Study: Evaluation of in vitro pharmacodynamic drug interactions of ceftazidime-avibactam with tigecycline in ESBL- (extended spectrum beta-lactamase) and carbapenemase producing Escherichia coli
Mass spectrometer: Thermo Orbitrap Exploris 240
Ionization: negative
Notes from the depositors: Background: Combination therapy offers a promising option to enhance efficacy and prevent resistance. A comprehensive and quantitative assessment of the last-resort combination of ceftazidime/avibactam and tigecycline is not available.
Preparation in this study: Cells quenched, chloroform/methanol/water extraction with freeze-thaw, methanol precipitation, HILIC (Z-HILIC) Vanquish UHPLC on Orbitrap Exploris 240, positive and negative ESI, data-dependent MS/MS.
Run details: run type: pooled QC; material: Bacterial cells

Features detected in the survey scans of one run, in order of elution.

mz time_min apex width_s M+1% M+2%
157.0521 18.87 1.1e5 4 - -
163.0627 18.87 1.0e5 4 - -
118.0411 18.87 1.0e5 4 - -
159.0678 18.87 9.1e4 4 - -
131.0364 18.87 8.6e4 3 - -
123.0565 18.87 7.7e4 5 - -
61.0181 18.88 2.1e6 4 - -
73.0295 18.88 6.9e5 12 - -
116.9286 18.88 6.7e5 3 - -
169.8336 18.92 3.5e5 20 - -
171.8318 18.92 1.4e5 6 - -
73.0295 18.93 6.8e5 4 - -
65.0146 18.94 6.3e5 5 - -
116.9286 18.95 6.9e5 4 - -
61.0204 18.95 7.1e4 5 - -
61.0181 18.98 2.1e6 7 - -
85.0295 18.98 1.6e5 11 - -
106.0411 18.99 1.8e6 5 - -
141.0170 18.99 6.7e5 6 - -
131.0364 19.00 7.6e4 2 - -
122.0361 19.00 7.2e4 3 - -
61.0181 19.06 2.0e6 5 - -
171.8319 19.07 1.4e5 9 - -
61.0181 19.09 1.9e6 5 - -
65.0145 19.11 9.5e5 6 - -
120.0568 19.11 1.6e5 3 - -
130.0411 19.11 1.4e5 3 - -
105.0459 19.11 8.5e4 3 - -
83.0251 19.12 9.1e5 6 - -
109.0407 19.12 3.3e5 3 - -
107.0363 19.12 2.5e5 3 - -
132.0568 19.12 1.8e5 3 - -
145.0520 19.12 1.7e5 2 - -
124.0517 19.12 1.6e5 2 - -
186.0786 19.12 1.4e5 5 9 -
92.0254 19.12 1.4e5 6 - -
159.0677 19.12 1.2e5 4 - -
118.0411 19.12 1.0e5 3 - -
133.0520 19.12 9.5e4 3 - -
198.0785 19.12 9.4e4 6 - -
131.0364 19.12 7.9e4 2 - -
123.0564 19.12 7.6e4 3 - -
121.0520 19.12 7.4e4 3 - -
213.0894 19.12 7.0e4 6 - -
148.0517 19.12 7.0e4 3 - -
119.0170 19.15 3.0e5 20 - -
61.0181 19.16 2.1e6 8 - -
155.0018 19.16 9.6e5 11 - -
66.0098 19.17 7.6e4 2 - -
101.0608 19.22 2.9e5 23 - -
169.8337 19.23 4.0e5 9 - -
131.0364 19.23 7.6e4 2 - -
73.0295 19.25 7.3e5 17 - -
171.0677 19.25 2.8e5 2 - -
132.0568 19.25 2.1e5 2 - -
159.0677 19.25 1.9e5 2 - -
198.0785 19.25 1.2e5 2 - -
175.0626 19.25 1.2e5 2 - -
123.0565 19.25 1.0e5 4 - -
213.0895 19.25 9.5e4 2 - -
225.0894 19.25 9.1e4 2 - -
189.0783 19.25 8.8e4 2 - -
212.0942 19.25 8.8e4 3 - -
147.0677 19.25 8.7e4 4 - -
210.0785 19.25 8.5e4 2 - -
200.0942 19.25 8.4e4 3 - -
183.0677 19.25 7.7e4 3 - -
184.0629 19.25 7.4e4 3 - -
108.0204 19.25 7.2e4 3 - -
185.0833 19.25 7.0e4 3 - -
61.0181 19.27 1.9e6 4 - -
145.0521 19.28 1.8e5 6 - -
130.0411 19.28 1.2e5 6 - -
85.0295 19.29 1.9e5 18 - -
61.0181 19.36 2.1e6 8 - -
155.0018 19.37 9.1e5 11 - -
109.0407 19.37 5.2e5 5 - -
107.0363 19.37 3.8e5 5 - -
145.0520 19.37 3.5e5 3 - -
132.0568 19.37 2.9e5 4 6 -
124.0517 19.37 2.9e5 5 - -
130.0411 19.37 2.5e5 3 - -
107.0444 19.37 2.4e5 4 - -
133.0520 19.37 1.9e5 5 - -
131.0364 19.37 1.8e5 3 - -
118.0411 19.37 1.7e5 5 - -
110.0360 19.37 1.3e5 4 - -
105.0459 19.37 1.3e5 5 - -
150.0673 19.37 1.3e5 3 - -
136.0517 19.37 1.3e5 4 - -
147.0677 19.37 1.2e5 4 - -
122.0360 19.37 1.0e5 5 - -
116.0255 19.37 9.3e4 3 - -
144.0568 19.37 8.4e4 6 - -
138.0673 19.37 8.1e4 5 - -
65.0145 19.38 1.7e6 6 - -
68.0142 19.38 2.4e5 14 - -
66.0098 19.38 1.1e5 3 - -
83.0251 19.39 1.2e6 14 - -
101.0608 19.39 3.9e5 10 - -
121.0520 19.39 1.1e5 5 - -
90.0098 19.39 9.7e4 3 - -
61.0181 19.40 1.9e6 3 - -
155.0018 19.40 8.8e5 2 - -
116.9286 19.41 6.6e5 7 - -
73.0295 19.42 8.0e5 12 - -
65.0145 19.43 1.0e6 6 - -
186.0786 19.43 1.9e5 2 - -
159.0678 19.43 1.8e5 2 - -
148.0517 19.43 1.2e5 2 - -
173.0834 19.43 9.7e4 2 - -
175.0626 19.43 8.7e4 2 - -
85.0295 19.45 2.0e5 9 - -
169.8337 19.46 4.6e5 20 - -
83.0251 19.47 4.8e5 3 - -
171.8318 19.47 1.5e5 26 - -
65.0145 19.51 1.9e6 3 - -
83.0251 19.51 1.2e6 3 - -
90.0098 19.51 1.1e5 3 - -
131.0364 19.51 1.1e5 3 - -
73.0295 19.52 8.7e5 10 - -
61.0181 19.54 2.1e6 12 - -
141.0170 19.54 6.5e5 17 - -
171.8318 19.54 1.6e5 13 - -
155.0018 19.55 8.7e5 11 - -
116.9286 19.56 6.4e5 15 - -
185.0834 19.56 8.3e4 3 - -
83.0251 19.57 1.1e6 5 - -
141.0170 19.60 6.5e5 13 - -
85.0295 19.60 2.2e5 11 - -
94.9806 19.61 4.0e5 50 - -
107.0363 19.63 5.0e5 2 - -
92.0254 19.63 3.9e5 2 - -
145.0520 19.63 3.9e5 2 - -
132.0568 19.63 3.7e5 2 - -
124.0517 19.63 3.5e5 2 - -
107.0444 19.63 3.1e5 2 - -
90.0098 19.63 3.0e5 2 - -
131.0364 19.63 2.7e5 2 - -
66.0098 19.63 2.6e5 2 - -
120.0568 19.63 2.4e5 3 - -
118.0411 19.63 2.2e5 2 - -
133.0520 19.63 2.2e5 2 - -
130.0411 19.63 2.1e5 3 - -
65.9985 19.63 2.0e5 2 - -
122.0360 19.63 1.7e5 2 - -
105.0459 19.63 1.7e5 2 - -
121.0520 19.63 1.5e5 3 - -
147.0677 19.63 1.4e5 2 - -
136.0517 19.63 1.4e5 2 - -
148.0517 19.63 1.4e5 2 - -
95.0251 19.63 1.3e5 3 - -
134.0360 19.63 1.3e5 3 - -
110.0360 19.63 1.2e5 3 - -
108.0204 19.63 1.2e5 2 - -
66.0179 19.63 1.2e5 2 - -
104.0255 19.63 1.2e5 2 - -
116.0255 19.63 1.1e5 3 - -
138.0673 19.63 1.1e5 2 - -
144.0568 19.63 1.0e5 2 - -
150.0673 19.63 1.0e5 3 - -
69.0094 19.63 1.0e5 2 - -
173.0834 19.63 9.3e4 3 - -
99.0200 19.63 8.9e4 2 - -
93.0094 19.63 8.5e4 2 - -
96.0567 19.63 8.4e4 3 - -
134.0724 19.63 8.4e4 3 - -
149.0469 19.63 8.3e4 2 - -
81.0458 19.63 7.0e4 2 - -
83.0251 19.68 1.3e6 10 - -
73.0295 19.68 8.6e5 6 - -
131.0364 19.68 1.6e5 4 - -
90.0098 19.68 1.3e5 3 - -
186.0786 19.70 1.7e5 4 17 -
198.0785 19.70 1.1e5 4 - -
213.0894 19.70 1.0e5 4 - -
225.0894 19.70 9.7e4 4 - -
184.0629 19.70 7.5e4 3 - -
183.0677 19.70 7.2e4 4 - -
200.0942 19.70 7.0e4 4 - -
65.0145 19.71 1.8e6 6 - -
107.0363 19.71 5.5e5 4 - -
145.0520 19.71 3.1e5 4 - -
118.0411 19.71 2.0e5 8 - -
133.0520 19.71 1.9e5 6 - -
144.0568 19.71 9.6e4 8 - -
101.0608 19.73 5.7e5 16 - -
60.0195 19.73 8.1e4 7 - -
131.0364 19.75 1.0e5 3 - -
155.0018 19.79 9.4e5 12 - -
73.0295 19.79 9.1e5 4 - -
116.9286 19.80 5.8e5 13 - -
169.8337 19.80 4.4e5 16 - -
65.0145 19.82 1.3e6 2 - -
61.0181 19.83 2.1e6 10 - -
73.0295 19.83 9.4e5 6 - -
101.0608 19.84 5.4e5 8 - -
194.9486 19.85 3.1e5 6 - -
154.9426 19.85 1.6e5 6 7 46
196.9468 19.85 1.2e5 4 - -
163.9083 19.85 8.7e4 8 - -
101.0608 19.87 5.9e5 4 - -
66.0098 19.88 2.4e5 3 - -
114.9363 19.88 8.0e4 3 - -
65.0145 19.89 2.0e6 12 - -
83.0251 19.89 1.6e6 4 - -
109.0407 19.89 1.0e6 2 - -
91.0302 19.89 8.3e5 2 - -
107.0363 19.89 7.7e5 2 - -
145.0520 19.89 6.1e5 2 - -
132.0568 19.89 5.6e5 2 - -
107.0444 19.89 5.1e5 2 - -
124.0517 19.89 4.3e5 2 - -
130.0411 19.89 4.2e5 2 - -
68.0142 19.89 4.1e5 7 - -
92.0254 19.89 3.7e5 3 - -
120.0568 19.89 3.6e5 2 - -
157.0520 19.89 3.4e5 2 9 -
163.0626 19.89 3.2e5 2 - -
118.0411 19.89 3.0e5 2 - -
131.0364 19.89 2.7e5 2 - -
133.0520 19.89 2.6e5 2 - -
159.0677 19.89 2.5e5 4 - -
82.0298 19.89 2.5e5 2 - -
123.0564 19.89 2.3e5 2 - -
105.0459 19.89 2.2e5 2 - -
97.0408 19.89 2.2e5 2 - -
148.0517 19.89 2.1e5 2 - -
147.0677 19.89 2.1e5 2 - -
121.0520 19.89 2.0e5 2 - -
136.0517 19.89 1.9e5 2 - -
150.0674 19.89 1.9e5 2 - -
65.9985 19.89 1.8e5 3 - -
134.0360 19.89 1.8e5 2 - -
122.0360 19.89 1.7e5 2 - -
110.0360 19.89 1.6e5 2 - -
134.0724 19.89 1.5e5 2 - -
144.0568 19.89 1.5e5 2 - -
104.0255 19.89 1.5e5 2 - -
138.0673 19.89 1.4e5 2 - -
90.0098 19.89 1.4e5 2 - -
96.0567 19.89 1.4e5 2 - -
107.0251 19.89 1.3e5 2 - -
116.0255 19.89 1.2e5 3 - -
149.0469 19.89 1.1e5 2 - -
108.0567 19.89 1.1e5 2 - -
177.0782 19.89 1.1e5 4 - -
189.0782 19.89 1.1e5 4 - -
161.0833 19.89 1.0e5 4 - -
108.0204 19.89 1.0e5 3 - -
146.0724 19.89 9.9e4 2 - -
81.0458 19.89 7.3e4 3 - -
121.0408 19.89 7.1e4 4 - -
155.0018 19.90 8.8e5 11 - -
61.0182 19.91 2.0e6 4 - -
61.0181 19.93 1.9e6 4 - -
73.0295 19.94 9.4e5 3 - -
145.0520 19.96 3.9e5 2 - -
